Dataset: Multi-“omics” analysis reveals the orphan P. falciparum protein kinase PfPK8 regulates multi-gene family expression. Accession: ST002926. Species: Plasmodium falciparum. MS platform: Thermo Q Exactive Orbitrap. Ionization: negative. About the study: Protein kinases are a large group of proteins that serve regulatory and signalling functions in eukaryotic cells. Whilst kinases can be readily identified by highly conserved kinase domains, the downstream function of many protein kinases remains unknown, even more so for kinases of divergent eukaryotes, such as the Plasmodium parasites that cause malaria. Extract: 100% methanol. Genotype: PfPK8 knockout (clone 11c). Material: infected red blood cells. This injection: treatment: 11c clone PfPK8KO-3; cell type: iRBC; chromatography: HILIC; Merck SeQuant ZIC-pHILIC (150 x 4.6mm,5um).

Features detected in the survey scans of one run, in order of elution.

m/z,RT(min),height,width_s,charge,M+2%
303.049,14.90,9.4e4,9,-,-
180.952,14.90,7.8e4,7,-,-
245.103,14.90,6.4e4,12,-,-
873.230,14.90,5.9e4,9,-,-
1238.359,14.90,5.9e4,6,-,-
1243.459,14.90,4.8e4,5,-,-
145.051,14.92,3.5e5,15,-,-
1060.393,14.92,1.5e5,5,1,-
810.236,14.92,8.5e4,9,-,-
325.125,14.92,8.1e4,8,-,-
148.033,14.92,6.8e4,4,-,-
145.040,14.92,5.6e4,5,-,-
266.041,14.92,5.1e4,12,-,-
242.140,14.92,5.1e4,23,-,-
152.018,14.92,5.0e4,27,-,-
127.897,14.92,4.7e4,35,-,-
647.066,14.92,4.6e4,10,-,-
487.306,14.93,3.3e5,16,1,35
877.327,14.93,2.5e5,9,1,-
217.083,14.93,2.1e5,9,-,-
103.015,14.93,8.6e4,19,-,-
627.171,14.93,8.4e4,9,-,-
632.174,14.93,7.5e4,14,-,-
533.176,14.93,7.3e4,8,-,-
716.244,14.93,6.2e4,4,-,-
294.157,14.93,6.0e4,10,-,-
862.311,14.93,4.8e4,6,-,-
259.022,14.95,4.4e5,12,1,-
444.104,14.95,2.1e5,10,-,-
1023.399,14.95,7.3e4,7,-,-
265.021,14.95,6.8e4,9,-,-
585.076,14.95,6.3e4,5,-,-
840.330,14.97,1.3e5,7,-,-
657.263,14.97,1.1e5,7,-,-
327.142,14.97,9.8e4,8,-,-
125.036,14.97,4.7e4,6,-,-
300.132,14.98,2.1e5,9,-,-
146.059,14.98,1.9e5,12,-,-
300.049,14.98,8.4e4,12,-,-
474.196,14.98,7.9e4,6,-,-
372.222,14.98,7.2e4,8,-,-
679.245,14.98,6.5e4,5,-,-
109.041,14.98,6.2e4,7,-,-
724.273,14.98,5.1e4,5,-,-
313.113,15.00,2.1e5,8,-,-
351.109,15.00,1.2e5,12,-,-
597.397,15.00,9.3e4,10,-,-
541.204,15.00,7.3e4,7,-,-
358.139,15.01,1.9e5,10,-,-
274.105,15.03,3.7e5,12,1,-
167.044,15.03,2.6e5,11,-,-
321.130,15.03,2.4e5,11,1,-
402.199,15.03,2.1e5,12,-,-
517.099,15.03,1.5e5,9,1,-
341.109,15.03,1.2e5,14,-,-
183.018,15.03,5.7e4,4,-,-
214.048,15.03,5.0e4,7,-,-
168.991,15.05,3.1e5,12,-,-
169.046,15.05,8.6e4,19,-,-
480.102,15.05,7.8e4,6,-,-
277.116,15.05,6.8e4,7,-,-
795.188,15.05,6.1e4,7,-,-
460.055,15.05,5.0e4,9,-,-
612.122,15.06,1.8e5,9,1,-
192.991,15.06,1.7e5,14,-,-
372.118,15.06,1.6e5,10,1,-
138.980,15.06,7.6e4,9,-,-
412.149,15.08,1.4e5,16,-,-
229.045,15.08,1.2e5,11,-,-
154.015,15.08,9.8e4,13,-,-
633.171,15.08,8.8e4,11,-,-
299.097,15.08,5.9e4,6,-,-
384.098,15.10,9.2e4,13,-,-
344.122,15.10,8.1e4,8,-,-
328.080,15.10,7.9e4,16,-,-
524.091,15.10,6.9e4,9,-,-
764.100,15.10,5.8e4,10,-,-
314.112,15.11,2.6e5,16,1,-
258.038,15.11,2.4e5,13,-,-
399.046,15.11,4.7e4,8,-,-
145.005,15.13,2.6e5,11,-,-
564.123,15.13,1.3e5,9,-,-
399.081,15.13,8.7e4,7,-,-
682.081,15.13,5.7e4,5,-,-
113.072,15.13,5.7e4,14,-,-
359.050,15.13,5.7e4,8,-,-
765.098,15.13,5.3e4,8,-,-
842.214,15.13,4.9e4,8,-,-
185.155,15.13,4.8e4,22,-,-
197.022,15.14,2.5e5,11,-,-
173.016,15.14,1.2e5,12,-,-
530.105,15.14,1.1e5,17,-,-
419.142,15.14,1.1e5,9,-,-
379.111,15.14,9.7e4,9,-,-
677.161,15.14,8.3e4,8,-,-
777.105,15.14,8.2e4,8,-,-
537.099,15.14,8.2e4,8,-,-
917.166,15.14,7.9e4,7,-,-
101.031,15.14,7.4e4,8,-,-
359.168,15.14,7.4e4,14,-,-
718.193,15.14,7.2e4,10,-,-
466.086,15.14,7.2e4,9,-,-
137.991,15.14,6.9e4,12,-,-
315.012,15.14,5.8e4,9,-,-
480.055,15.14,5.2e4,9,-,-
347.084,15.14,5.1e4,6,-,-
563.139,15.14,4.9e4,5,-,-
577.130,15.16,2.5e5,10,1,-
681.420,15.16,2.1e5,19,1,8
907.588,15.16,1.7e5,17,-,-
481.155,15.16,1.1e5,11,1,-
190.055,15.16,9.5e4,11,-,-
642.239,15.16,7.9e4,7,-,-
670.167,15.16,5.8e4,17,-,-
428.997,15.16,5.2e4,13,-,-
619.154,15.17,2.8e5,9,1,-
114.020,15.17,1.7e5,15,-,-
633.122,15.17,1.7e5,10,1,-
625.036,15.17,6.4e4,10,-,-
247.049,15.17,5.2e4,12,-,-
229.058,15.19,3.1e5,10,-,-
313.081,15.19,3.1e5,12,1,-
274.141,15.19,2.5e5,13,1,-
717.190,15.19,2.2e5,11,-,-
185.093,15.19,2.1e5,16,-,-
335.074,15.19,1.3e5,11,-,-
167.997,15.19,7.4e4,11,-,-
299.050,15.19,7.0e4,13,-,-
132.044,15.19,5.8e4,8,-,-
267.073,15.19,4.6e4,14,-,-
145.002,15.21,4.3e5,11,-,-
241.089,15.21,2.4e5,13,2,-
131.036,15.21,1.7e5,8,-,-
145.034,15.21,1.3e5,11,-,-
397.087,15.21,1.2e5,12,1,-
383.119,15.21,1.0e5,12,-,-
549.100,15.21,9.4e4,12,1,-
229.120,15.21,8.4e4,5,-,-
259.057,15.21,8.2e4,14,-,-
908.591,15.21,7.9e4,16,1,-
493.061,15.21,7.2e4,11,-,-
835.148,15.21,7.0e4,11,1,-
144.992,15.21,5.8e4,12,-,-
173.046,15.21,5.5e4,30,-,-
695.088,15.21,5.0e4,7,-,-
558.170,15.21,4.9e4,10,-,-
112.977,15.23,1.6e5,19,-,-
285.082,15.23,8.5e4,15,-,-
191.020,15.23,7.1e4,16,-,-
599.112,15.23,5.0e4,10,-,-
971.293,15.23,5.0e4,4,-,-
641.135,15.23,4.8e4,12,-,-
823.517,15.24,1.6e5,15,1,20
313.018,15.24,6.1e4,5,-,-
831.232,15.24,4.8e4,8,1,-
144.999,15.26,1.7e5,3,-,-
260.089,15.28,2.4e5,15,1,-
112.994,15.28,2.0e5,8,-,-
251.065,15.28,1.9e5,17,-,-
276.084,15.28,1.5e5,14,-,-
357.141,15.28,1.3e5,11,-,-
666.251,15.28,8.0e4,11,1,-
258.073,15.28,6.8e4,15,-,-
215.029,15.28,5.5e4,10,-,-
153.028,15.29,2.2e5,15,-,-
166.996,15.29,1.3e5,13,-,-
505.166,15.29,1.1e5,13,1,-
459.102,15.29,7.9e4,9,-,-
375.033,15.29,6.7e4,10,-,-
171.026,15.29,5.4e4,14,-,-
346.056,15.31,1.4e5,12,1,-
112.979,15.31,1.1e5,8,-,-
369.022,15.31,7.2e4,13,-,-
372.222,15.31,5.5e4,23,-,-
213.161,15.32,1.1e5,14,-,-
425.217,15.34,5.3e4,11,-,-
94.980,15.35,4.2e5,164,-,-
257.151,15.35,1.2e5,35,1,-
103.004,15.35,7.2e4,18,-,-
403.183,15.35,4.9e4,8,-,-
487.306,15.37,4.0e5,11,1,34
740.497,15.37,3.2e5,14,1,7
181.072,15.37,2.7e5,17,1,-
102.056,15.37,2.6e5,12,-,-
713.474,15.37,1.8e5,10,1,35
399.250,15.37,1.0e5,20,1,-
294.179,15.37,5.7e4,14,-,-
337.128,15.37,4.9e4,12,-,-
100.986,15.39,2.0e5,25,-,-
176.044,15.39,1.5e5,10,-,-
241.156,15.39,1.3e5,26,-,-
143.083,15.39,1.2e5,39,-,-
112.993,15.39,1.2e5,8,-,-
179.056,15.39,9.4e4,15,-,-
144.976,15.39,9.3e4,15,-,-
270.157,15.39,8.4e4,16,-,-
226.164,15.39,8.0e4,38,-,-
328.058,15.39,6.9e4,11,-,-
326.134,15.39,6.6e4,10,-,-
369.251,15.39,6.2e4,31,1,-
